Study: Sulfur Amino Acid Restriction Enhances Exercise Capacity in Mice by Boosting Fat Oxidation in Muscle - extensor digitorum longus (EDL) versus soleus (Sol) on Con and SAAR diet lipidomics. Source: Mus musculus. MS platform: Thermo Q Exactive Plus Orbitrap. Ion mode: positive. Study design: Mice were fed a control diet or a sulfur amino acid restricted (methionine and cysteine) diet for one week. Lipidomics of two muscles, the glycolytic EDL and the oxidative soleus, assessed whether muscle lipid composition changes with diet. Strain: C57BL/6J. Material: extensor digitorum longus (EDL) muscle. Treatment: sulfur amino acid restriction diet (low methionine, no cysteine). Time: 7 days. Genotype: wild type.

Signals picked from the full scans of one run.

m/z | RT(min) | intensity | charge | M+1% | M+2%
826.713 | 16.96 | 9.1e5 | 1 | 62 | 20
749.750 | 16.96 | 6.5e5 | 1 | 45 | -
746.608 | 16.96 | 5.4e5 | 1 | 53 | -
808.702 | 16.96 | 3.1e5 | - | - | -
698.630 | 16.96 | 2.9e5 | - | - | -
804.668 | 16.96 | 2.9e5 | - | - | -
674.625 | 16.96 | 2.8e5 | - | - | -
747.733 | 16.98 | 1.1e6 | 1 | 49 | -
552.571 | 16.98 | 8.1e5 | 1 | 53 | -
266.284 | 16.98 | 4.1e5 | - | - | -
581.550 | 17.00 | 1.4e6 | 1 | 41 | -
596.561 | 17.00 | 8.0e5 | 1 | 41 | -
786.660 | 17.00 | 4.0e5 | 1 | 70 | -
475.414 | 17.00 | 3.2e5 | - | - | -
598.577 | 17.00 | 3.2e5 | - | - | -
848.733 | 17.00 | 2.9e5 | - | - | -
900.728 | 17.03 | 1.4e6 | 1 | 58 | -
563.540 | 17.03 | 5.2e5 | - | - | -
645.543 | 17.03 | 5.1e5 | 1 | 46 | -
722.665 | 17.03 | 4.7e5 | 1 | 62 | -
774.661 | 17.03 | 3.8e5 | 1 | 59 | -
810.681 | 17.03 | 2.9e5 | - | - | -
946.770 | 17.05 | 1.1e6 | 1 | 64 | -
843.731 | 17.05 | 7.7e5 | 1 | 54 | -
339.289 | 17.05 | 4.6e5 | - | - | -
623.561 | 17.05 | 3.0e5 | - | - | -
605.551 | 17.07 | 1.0e6 | 1 | 39 | -
958.807 | 17.07 | 7.7e5 | - | - | -
856.723 | 17.07 | 7.3e5 | 1 | 57 | -
763.469 | 17.07 | 5.8e5 | 1 | 40 | -
614.493 | 17.07 | 5.7e5 | 1 | 52 | -
792.670 | 17.10 | 1.8e6 | 1 | 51 | 12
724.645 | 17.10 | 1.4e6 | 1 | 48 | -
710.628 | 17.10 | 9.9e5 | 1 | 49 | -
690.603 | 17.10 | 8.6e5 | 1 | 51 | -
493.296 | 17.10 | 8.5e5 | 1 | 35 | -
682.599 | 17.10 | 6.4e5 | - | - | -
738.662 | 17.10 | 4.4e5 | 1 | 52 | -
881.683 | 17.10 | 3.9e5 | 1 | 50 | -
659.522 | 17.10 | 3.8e5 | - | - | -
846.292 | 17.10 | 3.2e5 | 1 | 78 | -
501.430 | 17.12 | 1.8e6 | 1 | 36 | -
736.645 | 17.12 | 1.5e6 | 1 | 51 | -
670.577 | 17.12 | 1.4e6 | 1 | 40 | -
668.654 | 17.12 | 5.1e5 | 1 | 44 | -
624.629 | 17.12 | 5.0e5 | 1 | 53 | -
592.509 | 17.12 | 4.4e5 | 1 | 41 | -
385.273 | 17.12 | 3.1e5 | - | - | -
445.367 | 17.12 | 3.0e5 | - | - | -
549.560 | 17.14 | 8.8e5 | 1 | 37 | -
566.587 | 17.14 | 8.2e5 | 1 | 45 | -
896.755 | 17.14 | 4.4e5 | 1 | 71 | -
959.810 | 17.14 | 4.1e5 | - | - | -
926.744 | 17.17 | 1.6e6 | 1 | 63 | -
655.483 | 17.17 | 8.9e5 | 1 | 49 | -
846.694 | 17.17 | 7.5e5 | 1 | 59 | -
680.654 | 17.17 | 4.3e5 | - | - | -
808.580 | 17.17 | 4.2e5 | - | - | -
666.603 | 17.19 | 1.4e6 | - | - | -
586.462 | 17.19 | 1.0e6 | 1 | 48 | -
600.478 | 17.21 | 1.2e6 | 1 | 47 | -
702.648 | 17.21 | 5.6e5 | - | - | -
728.582 | 17.21 | 5.3e5 | 1 | 49 | -
723.733 | 17.21 | 5.2e5 | 1 | 39 | -
628.587 | 17.21 | 4.6e5 | 1 | 38 | -
547.345 | 17.21 | 4.5e5 | - | - | -
658.611 | 17.21 | 4.1e5 | - | - | -
747.469 | 17.21 | 3.8e5 | 1 | 56 | -
730.598 | 17.21 | 3.7e5 | 1 | 69 | -
709.717 | 17.21 | 2.7e5 | - | - | -
714.602 | 17.21 | 2.7e5 | - | - | -
795.628 | 17.24 | 2.1e6 | 1 | 56 | 17
835.506 | 17.24 | 1.2e6 | 1 | 43 | -
758.383 | 17.24 | 7.1e5 | 1 | 38 | -
756.424 | 17.24 | 4.8e5 | - | - | -
962.765 | 17.24 | 4.7e5 | 1 | 56 | -
778.800 | 17.24 | 3.3e5 | 1 | 63 | -
662.644 | 17.24 | 2.9e5 | - | - | -
995.911 | 17.24 | 2.8e5 | 1 | 70 | -
907.699 | 17.26 | 4.2e5 | 1 | 65 | -
840.728 | 17.26 | 3.5e5 | 1 | 52 | -
269.226 | 17.26 | 2.8e5 | - | - | -
708.613 | 17.28 | 8.6e5 | 1 | 51 | -
685.538 | 17.28 | 5.1e5 | 1 | 45 | -
718.597 | 17.28 | 4.5e5 | 1 | 49 | -
894.692 | 17.28 | 4.1e5 | 1 | 48 | -
818.832 | 17.28 | 3.6e5 | 1 | 51 | -
672.593 | 17.28 | 3.6e5 | - | - | -
409.440 | 17.28 | 3.0e5 | - | - | -
750.660 | 17.31 | 2.0e6 | 1 | 49 | 10
623.681 | 17.31 | 6.7e5 | 1 | 49 | -
898.726 | 17.31 | 5.9e5 | 1 | 66 | -
764.677 | 17.31 | 5.8e5 | - | - | -
888.910 | 17.31 | 2.9e5 | 1 | 61 | -
609.665 | 17.31 | 2.9e5 | - | - | -
762.660 | 17.33 | 2.3e6 | 1 | 47 | -
924.720 | 17.33 | 1.7e6 | 1 | 57 | -
837.615 | 17.33 | 1.6e6 | 1 | 60 | 21
922.770 | 17.33 | 1.2e6 | 1 | 63 | 18
938.736 | 17.33 | 1.1e6 | 1 | 67 | -
984.823 | 17.33 | 9.5e5 | 1 | 55 | -
954.730 | 17.33 | 7.8e5 | 1 | 62 | -
910.704 | 17.33 | 7.5e5 | 1 | 61 | -
854.641 | 17.33 | 5.5e5 | 1 | 61 | -
571.355 | 17.33 | 4.2e5 | 1 | 40 | -
494.529 | 17.33 | 3.0e5 | - | - | -
806.686 | 17.35 | 2.7e5 | - | - | -
830.663 | 17.38 | 1.4e6 | 1 | 54 | 17
692.582 | 17.38 | 1.2e6 | 1 | 48 | -
890.744 | 17.38 | 4.8e5 | 1 | 56 | -
551.540 | 17.38 | 3.2e5 | - | - | -
938.764 | 17.38 | 3.2e5 | 1 | 64 | -
851.615 | 17.38 | 3.0e5 | - | - | -
948.786 | 17.40 | 1.4e6 | 1 | 62 | 23
668.582 | 17.40 | 1.1e6 | 1 | 43 | -
574.461 | 17.40 | 1.1e6 | 1 | 48 | -
598.540 | 17.40 | 4.6e5 | - | - | -
972.823 | 17.40 | 2.7e5 | - | - | -
810.717 | 17.40 | 2.7e5 | - | - | -
776.676 | 17.42 | 1.7e6 | 1 | 52 | -
788.676 | 17.42 | 1.2e6 | 1 | 61 | 27
490.462 | 17.42 | 8.6e5 | 1 | 37 | -
934.804 | 17.42 | 6.8e5 | - | - | -
860.676 | 17.42 | 6.5e5 | - | - | -
734.629 | 17.42 | 5.7e5 | 1 | 50 | -
638.644 | 17.42 | 5.0e5 | 1 | 45 | -
565.603 | 17.42 | 4.8e5 | 1 | 35 | -
568.566 | 17.42 | 4.2e5 | - | - | -
526.316 | 17.42 | 4.0e5 | - | - | -
964.780 | 17.45 | 3.5e5 | 1 | 70 | -
748.790 | 17.47 | 8.8e5 | 1 | 53 | -
956.791 | 17.47 | 6.1e5 | 1 | 63 | -
883.699 | 17.47 | 4.9e5 | 1 | 70 | -
908.783 | 17.47 | 3.9e5 | - | - | -
933.715 | 17.47 | 3.7e5 | 1 | 82 | -
832.700 | 17.47 | 3.1e5 | - | - | -
920.311 | 17.47 | 2.9e5 | - | - | -
921.311 | 17.47 | 2.9e5 | - | - | -
960.822 | 17.49 | 1.9e6 | 1 | 62 | -
313.273 | 17.49 | 1.5e6 | 1 | 19 | -
948.822 | 17.49 | 6.1e5 | 1 | 54 | -
672.626 | 17.49 | 5.3e5 | 1 | 52 | -
268.299 | 17.49 | 5.2e5 | - | - | -
501.430 | 17.49 | 5.0e5 | - | - | -
670.541 | 17.49 | 4.9e5 | 1 | 40 | -
861.680 | 17.49 | 3.8e5 | - | - | -
598.577 | 17.49 | 3.6e5 | - | - | -
862.683 | 17.49 | 3.3e5 | - | - | -
744.592 | 17.49 | 3.3e5 | - | - | -
677.572 | 17.49 | 3.2e5 | - | - | -
818.868 | 17.49 | 3.2e5 | - | - | -
843.707 | 17.49 | 3.1e5 | - | - | -
612.629 | 17.49 | 2.7e5 | - | - | -
590.493 | 17.52 | 1.8e6 | 1 | 44 | 10
795.628 | 17.52 | 1.5e6 | 1 | 57 | 17
737.749 | 17.52 | 1.4e6 | - | - | -
583.566 | 17.52 | 6.9e5 | - | - | -
723.733 | 17.52 | 6.3e5 | 1 | 46 | -
751.765 | 17.52 | 6.1e5 | - | - | -
749.749 | 17.52 | 6.0e5 | 1 | 48 | -
699.603 | 17.52 | 4.5e5 | - | - | -
858.717 | 17.52 | 4.0e5 | 1 | 70 | -
767.443 | 17.52 | 3.6e5 | - | - | -
849.674 | 17.52 | 3.3e5 | - | - | -
556.530 | 17.52 | 2.7e5 | - | - | -
694.598 | 17.54 | 2.1e6 | 1 | 42 | -
682.429 | 17.54 | 9.7e5 | 1 | 31 | -
781.554 | 17.54 | 7.8e5 | - | - | -
737.483 | 17.54 | 4.8e5 | - | - | -
916.760 | 17.54 | 4.3e5 | 1 | 78 | -
565.555 | 17.54 | 4.0e5 | - | - | -
511.243 | 17.54 | 3.5e5 | - | - | -
701.413 | 17.54 | 3.0e5 | - | - | -
623.368 | 17.56 | 2.3e6 | 1 | 42 | -
886.725 | 17.56 | 8.2e5 | 1 | 55 | -
738.504 | 17.56 | 6.8e5 | 1 | 50 | -
341.304 | 17.56 | 5.9e5 | - | - | -
343.055 | 17.56 | 4.9e5 | - | - | -
768.516 | 17.56 | 4.8e5 | 1 | 68 | -
810.601 | 17.56 | 3.8e5 | - | - | -
808.583 | 17.56 | 3.0e5 | - | - | -
684.556 | 17.56 | 2.9e5 | - | - | -
399.117 | 17.56 | 2.7e5 | - | - | -
824.654 | 17.59 | 1.6e6 | 1 | 57 | -
726.660 | 17.59 | 1.2e6 | 1 | 55 | -
563.576 | 17.59 | 8.2e5 | 1 | 40 | -
712.644 | 17.59 | 7.2e5 | - | - | -
912.765 | 17.59 | 7.2e5 | - | - | -
910.718 | 17.59 | 7.0e5 | - | - | -
648.608 | 17.59 | 6.2e5 | 1 | 47 | -
740.678 | 17.59 | 4.7e5 | 1 | 41 | -
647.558 | 17.59 | 4.4e5 | - | - | -
866.744 | 17.59 | 3.0e5 | - | - | -
463.449 | 17.59 | 2.7e5 | - | - | -
818.734 | 17.61 | 2.4e6 | 1 | 51 | -
588.477 | 17.61 | 2.0e6 | 1 | 48 | -
464.373 | 17.61 | 1.3e6 | - | - | -
272.245 | 17.61 | 4.0e5 | - | - | -
976.817 | 17.61 | 2.9e5 | - | - | -
580.602 | 17.63 | 9.7e5 | 1 | 37 | -
